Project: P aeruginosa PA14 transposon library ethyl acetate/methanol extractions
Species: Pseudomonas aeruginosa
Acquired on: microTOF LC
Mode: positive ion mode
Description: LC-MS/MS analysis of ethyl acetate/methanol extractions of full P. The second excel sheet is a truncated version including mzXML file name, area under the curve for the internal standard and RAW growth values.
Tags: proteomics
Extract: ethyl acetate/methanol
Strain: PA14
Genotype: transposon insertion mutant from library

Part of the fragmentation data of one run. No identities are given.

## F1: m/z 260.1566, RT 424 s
258.1380   9 | 215.1688   7 | 214.0763   8 | 202.0966   7 | 192.8976   7 | 189.0690   15 | 188.0699   52 | 186.0548   15 | 176.0645   21 | 175.0617   100 | 174.0529   10 | 172.0768   13 | 164.0782   7 | 163.0591   6 | 160.0695   6 | 159.0704   27 | 148.0671   6 | 147.0678   18 | 146.0565   15 | 133.0517   7 | 119.0732   8

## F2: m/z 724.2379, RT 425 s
687.2468   5 | 686.2143   4 | 685.2290   36 | 684.2355   24 | 683.2346   100 | 669.1896   8 | 667.1927   12 | 627.1709   5 | 613.1335   3 | 611.1087   3 | 605.9888   4 | 579.5233   3 | 493.1498   4 | 479.1008   3 | 436.1330   3 | 433.1078   7 | 431.0891   4 | 416.1078   4 | 415.0965   7 | 399.0615   3 | 381.0691   4 | 377.0677   4 | 359.0468   9 | 349.0555   7 | 333.0210   6 | 319.1509   6 | 312.1811   4 | 308.2964   3 | 304.9814   4 | 295.0122   3 | 241.1940   4 | 226.9422   3 | 225.1844   5 | 181.1056   3

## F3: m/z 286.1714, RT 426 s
202.0874   8 | 200.0786   6 | 189.0750   5 | 188.0692   30 | 187.0599   6 | 186.0527   100 | 185.0775   5 | 184.0753   5 | 176.0637   8 | 175.0612   44 | 174.0539   4 | 162.0518   7 | 160.0700   5 | 158.0610   3 | 154.0674   3 | 147.0685   6 | 146.0588   8

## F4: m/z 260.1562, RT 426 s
258.1431   15 | 230.0123   6 | 201.0835   5 | 200.0995   7 | 190.0843   5 | 189.0808   13 | 188.0715   13 | 186.0558   31 | 184.0775   6 | 176.0680   19 | 175.0642   100 | 174.0562   8 | 161.0634   6 | 159.0648   9 | 158.0554   8 | 148.0622   9 | 147.0663   37 | 146.0594   21 | 133.0521   10 | 130.0620   9 | 129.0680   6 | 116.0466   10

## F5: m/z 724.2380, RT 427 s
724.2327   3 | 686.2248   7 | 685.2330   38 | 684.2371   28 | 683.2341   100 | 669.2016   6 | 667.2015   13 | 627.1566   3 | 549.2202   3 | 433.1172   4 | 417.1071   4 | 415.1111   4 | 403.1101   3 | 399.0777   4 | 367.0578   3 | 359.0491   6

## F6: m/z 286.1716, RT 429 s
284.1890   3 | 268.1621   3 | 214.0860   3 | 202.0863   10 | 200.0687   6 | 190.0930   4 | 188.0717   30 | 187.0665   8 | 186.0555   100 | 176.0649   6 | 175.0609   44 | 174.0561   5 | 161.0552   3 | 158.0601   5 | 147.0658   8 | 146.0608   23 | 130.0645   6 | 119.0734   4

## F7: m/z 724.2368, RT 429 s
686.2311   11 | 685.2360   29 | 684.2391   30 | 683.2343   100 | 667.1951   16 | 415.1060   9 | 399.0753   4 | 359.0485   9 | 333.0272   4 | 279.1184   3 | 241.1962   5

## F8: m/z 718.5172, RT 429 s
683.2332   4 | 579.5242   9 | 578.5254   31 | 577.5142   100 | 576.5107   24 | 575.5004   35 | 339.2992   3 | 321.2779   4 | 308.2963   5 | 282.2749   8 | 280.2658   3 | 265.2498   7 | 239.2365   9 | 237.2314   4 | 109.1019   4 | 107.0873   4 | 97.1014   6 | 95.0833   12

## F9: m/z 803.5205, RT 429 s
643.3018   5 | 607.3874   3 | 420.8027   3 | 415.2738   6 | 414.2704   28 | 413.2676   100 | 359.1463   4 | 302.1389   6 | 301.1412   12 | 286.1964   5 | 260.1644   7 | 258.1429   4 | 189.0122   3

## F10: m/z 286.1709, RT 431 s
284.2891   3 | 284.1489   4 | 215.0947   4 | 214.0862   3 | 202.0877   11 | 201.0770   7 | 200.0722   8 | 198.1008   6 | 192.0669   4 | 189.0770   4 | 188.0716   18 | 187.0561   13 | 186.0538   100 | 184.0801   8 | 176.0670   10 | 175.0605   45 | 174.0575   11 | 159.0656   6 | 147.0649   5 | 146.0584   10

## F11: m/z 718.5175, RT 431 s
579.5273   7 | 578.5272   37 | 577.5195   100 | 576.5070   9 | 575.5043   37 | 552.1508   3 | 395.1213   3 | 394.2222   3 | 340.2932   4 | 339.2918   6 | 313.2792   3 | 311.2592   5 | 309.3071   4 | 282.2755   11 | 280.2620   6 | 267.2550   3 | 265.2539   9 | 260.1544   4 | 239.2415   4 | 237.2178   7 | 221.1098   3 | 219.2119   6 | 183.0585   3 | 177.1562   3 | 163.1410   5 | 137.1341   3 | 121.0921   5 | 109.0992   6 | 99.0774   7 | 95.0868   7

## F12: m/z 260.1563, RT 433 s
258.2971   8 | 258.1519   14 | 215.1323   6 | 214.0915   8 | 200.1088   8 | 192.0671   9 | 189.0753   18 | 188.0680   47 | 186.0592   15 | 176.0670   35 | 175.0628   100 | 174.0534   14 | 172.0775   11 | 170.0229   13 | 162.0554   8 | 159.0637   9 | 148.0695   6 | 147.0694   28 | 146.0636   22 | 130.0689   7 | 119.0737   6 | 105.0330   7 | 92.0502   8

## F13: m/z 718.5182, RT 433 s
703.3896   3 | 640.7455   3 | 579.5251   9 | 578.5183   36 | 577.5183   100 | 576.5099   13 | 575.5027   20 | 440.2979   4 | 339.2891   6 | 310.3044   4 | 308.2975   5 | 298.2190   3 | 282.2791   20 | 280.2610   5 | 265.2513   18 | 258.1434   4 | 247.2447   3 | 239.2409   9 | 219.2023   4 | 191.1770   4 | 163.1494   5 | 149.1289   7 | 125.1348   3 | 109.1021   3 | 98.0965   3 | 97.0982   4 | 96.0868   4 | 95.0897   4 | 93.0682   4 | 81.0698   5

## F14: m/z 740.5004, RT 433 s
699.5068   10 | 698.4885   7 | 697.4649   27 | 695.4725   7 | 618.6252   9 | 604.5172   11 | 602.5441   9 | 600.5071   14 | 599.5114   24 | 598.4829   9 | 597.4922   7 | 579.5385   5 | 577.5291   29 | 576.5193   14 | 476.2051   8 | 459.2460   16 | 449.3184   9 | 415.2302   10 | 413.2149   18 | 353.3481   10 | 338.3535   7 | 313.2758   9 | 260.1649   7 | 249.2601   9 | 247.8230   13 | 236.1433   11 | 218.1910   11 | 182.0121   14 | 165.0140   9 | 164.0087   100 | 145.9911   10 | 125.1304   11 | 120.9653   47

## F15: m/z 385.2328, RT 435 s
383.2984   4 | 382.2731   3 | 361.6888   5 | 327.0302   5 | 311.2937   6 | 275.1213   10 | 274.1233   28 | 273.1180   100 | 272.2129   4 | 271.7714   3 | 269.2497   4 | 190.9207   5 | 162.9909   4 | 160.9937   97 | 126.0378   6 | 121.0644   8 | 120.9732   4 | 119.9798   13 | 118.9791   10 | 102.0145   5 | 77.0164   6

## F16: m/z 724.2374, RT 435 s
721.7496   4 | 700.1823   4 | 686.2331   13 | 685.4474   4 | 685.2381   42 | 684.2416   30 | 683.2374   100 | 669.1935   4 | 668.2222   6 | 667.2212   6 | 628.1881   7 | 627.1744   5 | 580.5274   5 | 571.1344   4 | 493.1677   4 | 449.0975   4 | 435.1243   4 | 433.1148   4 | 415.0912   7 | 413.0471   4 | 399.0818   6 | 397.0937   4 | 383.0647   4 | 361.0449   4 | 359.0511   8 | 333.0269   7 | 287.1837   3 | 273.1125   3 | 260.1581   5 | 243.0899   4 | 241.2121   9 | 227.1604   4 | 209.7719   4 | 197.1267   4 | 173.1329   4 | 159.0640   4

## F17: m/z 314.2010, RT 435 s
312.3739   25 | 312.2060   30 | 297.1747   25 | 237.1046   19 | 226.0857   22 | 215.0859   22 | 214.0775   22 | 213.0875   34 | 203.0957   23 | 202.0887   28 | 200.0715   49 | 189.0668   31 | 188.0680   100 | 187.0564   35 | 186.0464   29 | 176.0639   34 | 175.0607   59 | 174.0530   19 | 172.0778   26 | 162.0523   19 | 158.0607   28 | 147.0716   22 | 146.0608   64 | 136.0766   19

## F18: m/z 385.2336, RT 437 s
274.1227   7 | 273.1199   100 | 231.1018   3 | 162.9919   5 | 160.9939   60 | 119.9722   3 | 118.9715   6 | 102.0115   26

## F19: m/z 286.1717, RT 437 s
202.0842   9 | 200.0705   5 | 190.0752   3 | 189.0759   13 | 188.0666   13 | 187.0645   4 | 186.0535   100 | 184.0687   5 | 176.0682   8 | 175.0625   53 | 174.0522   8 | 172.0772   4 | 147.0656   12 | 146.0573   9 | 131.0668   4

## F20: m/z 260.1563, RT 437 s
258.1476   14 | 242.1554   5 | 219.0950   6 | 202.0877   5 | 200.0721   12 | 188.0706   15 | 187.0685   9 | 186.0556   15 | 185.1164   5 | 176.0743   6 | 175.0627   100 | 170.0927   7 | 163.0511   8 | 160.0777   11 | 159.0597   14 | 158.0439   7 | 148.0697   14 | 147.0666   36 | 146.0593   26 | 134.0536   7 | 130.0617   14 | 129.0605   6 | 121.9561   5 | 104.0616   7

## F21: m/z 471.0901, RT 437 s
471.0963   5 | 469.3840   100 | 469.2606   3 | 468.4044   4 | 468.2941   6 | 288.0471   4 | 286.0636   5 | 270.0439   5 | 258.1426   6 | 172.1122   48 | 146.0985   4 | 116.0522   13 | 112.0778   6 | 68.8967   5

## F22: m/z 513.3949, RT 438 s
511.2941   16 | 510.8490   34 | 510.3075   15 | 483.2819   30 | 473.1066   23 | 471.0984   19 | 441.3001   21 | 406.3362   29 | 260.1781   29 | 258.1426   25 | 257.1910   21 | 203.1311   20 | 172.1146   100 | 94.0605   23

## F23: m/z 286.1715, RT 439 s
202.0845   10 | 201.0781   3 | 200.0698   4 | 197.0714   5 | 189.0739   4 | 188.0673   32 | 187.0587   7 | 186.0526   100 | 176.0683   5 | 175.0608   54 | 174.0513   4 | 172.0710   4 | 159.0618   4 | 147.0661   6 | 146.0583   13

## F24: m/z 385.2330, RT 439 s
382.2760   3 | 275.1102   6 | 274.1178   10 | 273.1181   100 | 163.9961   3 | 161.9861   4 | 160.9937   37 | 160.8685   3 | 142.1192   4 | 102.0098   14 | 77.0213   5

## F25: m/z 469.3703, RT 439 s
467.3716   12 | 466.4459   18 | 452.3470   16 | 450.3513   15 | 381.3170   19 | 368.3350   12 | 337.1446   16 | 173.1231   13 | 172.1121   100 | 171.1328   15 | 128.1421   19 | 116.0528   16 | 95.0891   16

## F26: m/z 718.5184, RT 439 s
600.5546   5 | 579.5240   14 | 578.5197   32 | 577.5153   100 | 576.5151   18 | 575.4966   36 | 573.2853   5 | 490.2555   6 | 473.7569   5 | 427.2585   6 | 313.2639   12 | 308.2910   9 | 300.1906   6 | 298.2170   5 | 288.2067   8 | 287.1952   6 | 282.2756   6 | 273.1945   7 | 265.2481   11 | 247.2428   11 | 239.2362   12 | 237.2106   6 | 225.1073   6 | 219.2075   5 | 192.1806   6 | 175.9948   6 | 173.1399   5 | 164.0124   7 | 163.1564   6 | 111.1145   5 | 109.1014   11 | 99.1149   5 | 97.1010   5 | 95.0891   5 | 85.0986   6 | 83.0822   5

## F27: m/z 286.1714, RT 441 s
214.0798   3 | 202.0843   5 | 200.0722   4 | 189.0754   9 | 188.0733   15 | 186.0553   100 | 184.0725   5 | 176.0689   6 | 175.0636   39 | 174.0546   7 | 156.0795   4 | 147.0669   6 | 146.0624   20

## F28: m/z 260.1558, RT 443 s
258.1496   20 | 246.1303   3 | 237.0946   4 | 200.0703   7 | 190.0803   3 | 189.0693   7 | 188.0723   9 | 186.0538   25 | 176.0681   11 | 175.0611   100 | 174.0524   6 | 172.0752   11 | 162.0564   7 | 160.0380   4 | 159.0673   10 | 158.0605   4 | 148.0758   6 | 147.0650   28 | 146.0589   26 | 144.0416   5 | 133.0520   13 | 132.0836   4 | 130.0695   4 | 129.0538   4 | 123.1208   4

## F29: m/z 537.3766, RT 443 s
535.2984   41 | 507.4136   100 | 492.3361   66 | 461.3286   66 | 432.2301   59 | 415.4079   78 | 369.2068   66 | 363.7744   72 | 302.1652   81 | 298.3377   53 | 201.1653   72 | 163.1413   62

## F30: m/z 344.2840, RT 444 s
342.2458   18 | 341.3059   21 | 330.2769   25 | 329.2668   56 | 328.2635   100 | 314.2470   20 | 311.1135   17 | 302.9824   19 | 261.0294   20 | 260.1240   17 | 258.1846   18 | 240.2260   26 | 230.1549   45 | 219.1714   17 | 189.1543   16 | 174.0903   21 | 131.0819   26
